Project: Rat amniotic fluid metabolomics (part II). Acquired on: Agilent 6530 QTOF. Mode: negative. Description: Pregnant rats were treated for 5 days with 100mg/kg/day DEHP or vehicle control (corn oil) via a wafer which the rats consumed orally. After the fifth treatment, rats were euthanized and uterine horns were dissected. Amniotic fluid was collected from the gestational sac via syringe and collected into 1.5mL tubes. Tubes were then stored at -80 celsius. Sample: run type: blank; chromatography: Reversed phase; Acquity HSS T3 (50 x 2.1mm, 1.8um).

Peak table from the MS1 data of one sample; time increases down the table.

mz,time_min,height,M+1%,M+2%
134.865,17.70,2.1e3,-,-
255.229,17.70,1.5e3,-,-
465.248,17.70,1.1e4,28,6
329.235,17.72,3.1e3,-,-
255.160,17.75,4.9e3,20,-
145.929,17.76,1.5e3,-,-
497.276,17.77,2.7e3,28,-
423.185,17.77,1.9e3,41,-
265.851,17.77,1.5e3,-,-
506.265,17.78,1.7e3,-,-
516.295,17.79,5.6e3,33,-
578.265,17.79,1.9e3,40,-
257.818,17.80,1.4e3,-,-
232.916,17.81,1.6e3,-,-
464.302,17.83,4.8e3,30,-
302.661,17.83,1.7e3,-,-
215.870,17.83,1.7e3,-,-
255.822,17.83,1.6e3,-,-
233.862,17.83,1.4e3,-,-
248.960,17.84,1.8e3,-,-
606.328,17.85,3.0e3,36,-
279.867,17.85,1.4e3,-,-
531.309,17.89,6.1e3,30,37
253.144,17.89,4.5e3,-,-
495.260,17.89,2.0e3,33,-
225.066,17.90,2.3e3,-,-
288.620,17.91,1.5e3,-,-
371.189,17.92,8.4e3,-,-
513.271,17.92,2.9e3,36,-
293.176,17.94,1.9e3,21,-
372.192,17.95,1.9e3,-,-
313.120,17.95,5.8e3,23,10
259.190,17.96,1.6e3,-,-
243.160,17.97,3.8e3,23,-
425.182,17.98,8.5e3,29,-
525.343,17.98,2.1e3,34,-
399.220,17.99,1.0e4,26,12
293.101,18.05,3.8e3,18,-
422.055,18.05,2.1e3,26,-
360.086,18.05,5.3e3,22,-
